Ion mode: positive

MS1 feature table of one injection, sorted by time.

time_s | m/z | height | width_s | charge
392 | 169.979 | 1.6e1 | 4 | -
392 | 102.030 | 8.2e0 | 4 | -
393 | 139.993 | 1.1e1 | 6 | -
394 | 102.016 | 1.6e1 | 12 | -
395 | 171.999 | 1.8e1 | 4 | -
395 | 159.971 | 1.5e1 | 3 | -
396 | 100.509 | 1.3e1 | 7 | -
396 | 115.970 | 1.9e1 | 6 | -
397 | 169.984 | 1.6e1 | 8 | -
397 | 145.933 | 1.4e1 | 5 | -
397 | 113.017 | 8.1e0 | 3 | -
397 | 112.018 | 3.6e1 | 38 | -
398 | 130.014 | 1.3e1 | 6 | -
398 | 139.028 | 8.2e0 | 4 | -
398 | 258.890 | 8.1e0 | 5 | -
398 | 186.963 | 4.8e1 | 5 | -
399 | 111.989 | 1.9e1 | 4 | -
401 | 112.961 | 1.4e1 | 4 | -
403 | 111.522 | 1.1e1 | 33 | -
403 | 130.012 | 1.6e1 | 5 | -
404 | 171.996 | 1.6e1 | 5 | -
404 | 184.987 | 1.2e1 | 5 | -
404 | 137.991 | 9.4e0 | 6 | -
405 | 145.937 | 1.8e1 | 5 | -
405 | 156.971 | 1.5e1 | 2 | -
405 | 149.955 | 9.2e0 | 3 | -
406 | 143.960 | 1.2e1 | 5 | -
407 | 139.986 | 1.5e1 | 7 | -
407 | 112.017 | 3.6e1 | 11 | -
407 | 154.996 | 2.1e1 | 14 | -
408 | 115.967 | 1.7e1 | 21 | 1
408 | 139.992 | 1.6e1 | 8 | -
408 | 285.173 | 1.1e1 | 2 | -
408 | 303.888 | 1.1e1 | 3 | -
409 | 100.508 | 1.3e1 | 9 | -
411 | 184.992 | 9.1e0 | 7 | -
413 | 100.510 | 1.4e1 | 5 | -
413 | 169.984 | 2.0e1 | 4 | -
414 | 111.986 | 2.8e1 | 10 | -
414 | 126.958 | 9.8e0 | 4 | -
415 | 158.004 | 2.3e1 | 3 | -
415 | 112.961 | 1.8e1 | 12 | -
416 | 117.936 | 1.3e1 | 5 | -
417 | 158.007 | 3.0e1 | 12 | -
418 | 110.018 | 2.1e1 | 7 | -
418 | 171.998 | 1.5e1 | 6 | -
418 | 139.993 | 1.2e1 | 2 | -
418 | 285.175 | 2.5e1 | 4 | -
419 | 154.994 | 1.7e1 | 12 | -
419 | 102.018 | 1.4e1 | 16 | -
420 | 171.994 | 1.6e1 | 16 | -
421 | 497.144 | 2.2e1 | 3 | -
421 | 643.275 | 1.1e1 | 2 | -
421 | 139.024 | 8.1e0 | 6 | -
422 | 169.981 | 2.2e1 | 7 | -
422 | 117.944 | 8.4e0 | 5 | -
423 | 100.509 | 1.8e1 | 12 | -
424 | 141.963 | 3.2e1 | 9 | -
425 | 714.076 | 3.0e1 | 4 | -
425 | 159.970 | 1.8e1 | 6 | -
425 | 333.096 | 1.8e1 | 3 | -
426 | 139.989 | 1.4e1 | 10 | -
427 | 529.165 | 1.8e1 | 3 | -
427 | 111.522 | 1.3e1 | 4 | -
427 | 154.991 | 1.3e1 | 3 | -
427 | 130.012 | 1.2e1 | 12 | -
427 | 184.989 | 8.1e0 | 3 | -
428 | 115.965 | 1.3e1 | 4 | -
429 | 171.994 | 1.6e1 | 4 | -
429 | 715.373 | 4.4e1 | 2 | -
429 | 177.132 | 3.4e1 | 4 | -
429 | 708.375 | 2.6e1 | 3 | -
430 | 374.293 | 4.7e1 | 3 | -
430 | 346.261 | 4.1e1 | 2 | -
430 | 213.152 | 4.1e1 | 3 | -
430 | 311.223 | 2.4e1 | 3 | -
430 | 603.432 | 2.2e1 | 4 | -
430 | 133.105 | 2.1e1 | 3 | -
430 | 277.210 | 1.9e1 | 3 | -
430 | 424.156 | 1.6e1 | 4 | -
430 | 764.297 | 1.2e1 | 5 | -
430 | 159.119 | 3.9e1 | 3 | -
431 | 186.958 | 3.5e1 | 3 | -
431 | 143.964 | 1.0e1 | 18 | -
432 | 158.006 | 3.1e1 | 6 | -
433 | 171.997 | 1.1e1 | 4 | -
433 | 145.934 | 1.8e1 | 9 | -
434 | 661.288 | 1.3e1 | 4 | -
434 | 149.960 | 8.1e0 | 7 | -
435 | 154.994 | 1.8e1 | 8 | -
435 | 331.084 | 1.5e1 | 8 | -
435 | 115.967 | 1.5e1 | 5 | -
436 | 158.008 | 2.4e1 | 8 | -
436 | 159.972 | 1.4e1 | 4 | -
438 | 258.893 | 9.1e0 | 5 | -
438 | 141.965 | 4.1e1 | 5 | -
438 | 139.990 | 1.6e1 | 8 | -
438 | 241.889 | 1.4e1 | 7 | -
438 | 113.015 | 9.6e0 | 8 | -
438 | 111.525 | 9.1e0 | 8 | -
439 | 169.982 | 2.2e1 | 17 | -
439 | 115.971 | 1.5e1 | 14 | -
439 | 165.993 | 9.1e0 | 4 | -
440 | 159.970 | 1.5e1 | 7 | -
441 | 130.007 | 1.4e1 | 3 | -
441 | 145.933 | 1.4e1 | 3 | -
441 | 112.960 | 1.4e1 | 4 | -
441 | 137.991 | 1.0e1 | 5 | -
442 | 156.971 | 1.3e1 | 7 | -
443 | 226.182 | 2.3e1 | 3 | -
444 | 231.052 | 1.1e1 | 4 | -
446 | 186.962 | 5.0e1 | 3 | -
448 | 139.991 | 1.7e1 | 17 | -
449 | 145.936 | 1.9e1 | 6 | -
450 | 171.996 | 1.7e1 | 9 | -
450 | 112.515 | 9.1e0 | 8 | -
451 | 102.020 | 1.5e1 | 5 | -
451 | 169.978 | 1.8e1 | 11 | -
451 | 294.132 | 9.1e0 | 3 | -
452 | 285.070 | 1.7e1 | 4 | -
452 | 141.001 | 9.1e0 | 5 | -
452 | 147.120 | 3.7e1 | 3 | -
452 | 112.963 | 1.6e1 | 3 | -
453 | 111.521 | 1.4e1 | 14 | -
453 | 186.962 | 4.8e1 | 11 | -
453 | 115.967 | 2.0e1 | 14 | -
453 | 171.999 | 1.4e1 | 6 | -
454 | 143.962 | 1.2e1 | 10 | -
455 | 367.164 | 1.9e1 | 4 | -
455 | 779.326 | 1.2e1 | 3 | -
455 | 177.129 | 4.5e1 | 4 | -
455 | 196.144 | 4.1e1 | 4 | -
455 | 719.407 | 3.8e1 | 3 | -
456 | 685.449 | 4.8e1 | 3 | -
456 | 159.121 | 4.2e1 | 3 | -
456 | 348.280 | 3.1e1 | 4 | -
456 | 1098.559 | 1.7e1 | 3 | -
456 | 150.139 | 1.7e1 | 3 | -
456 | 167.148 | 1.6e1 | 5 | -
456 | 384.170 | 1.4e1 | 3 | -
456 | 699.434 | 9.1e0 | 2 | -
456 | 133.103 | 3.2e1 | 3 | -
456 | 135.121 | 2.6e1 | 4 | -
456 | 426.186 | 1.8e1 | 5 | -
456 | 179.148 | 1.5e1 | 5 | -
457 | 268.072 | 1.3e1 | 5 | -
458 | 147.122 | 1.6e1 | 3 | -
458 | 113.019 | 9.1e0 | 3 | -
459 | 171.995 | 1.5e1 | 4 | -
459 | 141.961 | 3.9e1 | 10 | -
459 | 114.970 | 1.3e1 | 7 | -
460 | 102.013 | 1.2e1 | 9 | -
460 | 139.987 | 1.3e1 | 4 | -
461 | 273.082 | 2.5e1 | 6 | -
461 | 121.105 | 1.6e1 | 5 | -
461 | 123.082 | 1.1e1 | 3 | -
461 | 598.332 | 1.1e1 | 6 | -
461 | 111.084 | 8.8e0 | 2 | -
461 | 553.171 | 8.1e0 | 3 | -
462 | 237.149 | 3.1e1 | 3 | -
462 | 310.102 | 2.2e1 | 3 | -
462 | 109.099 | 1.2e1 | 3 | -
462 | 749.318 | 3.0e1 | 3 | 1
462 | 268.082 | 2.7e1 | 4 | -
462 | 105.074 | 2.0e1 | 3 | -
462 | 167.144 | 1.4e1 | 3 | -
462 | 149.136 | 1.0e1 | 2 | -
463 | 267.118 | 2.5e1 | 4 | -
463 | 227.131 | 2.1e1 | 3 | -
464 | 270.086 | 1.3e1 | 2 | -
465 | 159.971 | 1.5e1 | 6 | -
465 | 154.990 | 1.7e1 | 5 | -
466 | 303.886 | 8.1e0 | 4 | -
467 | 186.963 | 4.7e1 | 8 | -
467 | 115.968 | 1.9e1 | 7 | -
468 | 143.965 | 1.4e1 | 9 | -
468 | 112.959 | 1.9e1 | 12 | -
468 | 130.009 | 1.5e1 | 10 | -
469 | 184.989 | 1.0e1 | 4 | -
469 | 112.017 | 4.6e1 | 45 | -
470 | 139.988 | 1.7e1 | 4 | -
470 | 171.994 | 1.2e1 | 9 | -
470 | 117.962 | 1.1e1 | 13 | -
471 | 128.954 | 4.4e1 | 6 | -
473 | 156.967 | 1.3e1 | 3 | -
474 | 130.013 | 1.8e1 | 15 | -
474 | 145.933 | 1.8e1 | 17 | -
474 | 100.510 | 1.6e1 | 21 | -
475 | 241.887 | 1.4e1 | 4 | -
476 | 139.990 | 1.9e1 | 3 | -
477 | 171.998 | 1.2e1 | 3 | -
477 | 223.997 | 8.1e0 | 3 | -
477 | 143.960 | 1.3e1 | 6 | -
477 | 141.002 | 9.4e0 | 5 | -
478 | 102.017 | 1.5e1 | 5 | -
479 | 115.966 | 1.7e1 | 5 | -
479 | 159.974 | 1.2e1 | 3 | -
479 | 141.964 | 4.2e1 | 3 | -
480 | 171.994 | 1.6e1 | 4 | -
480 | 117.967 | 9.5e0 | 5 | -
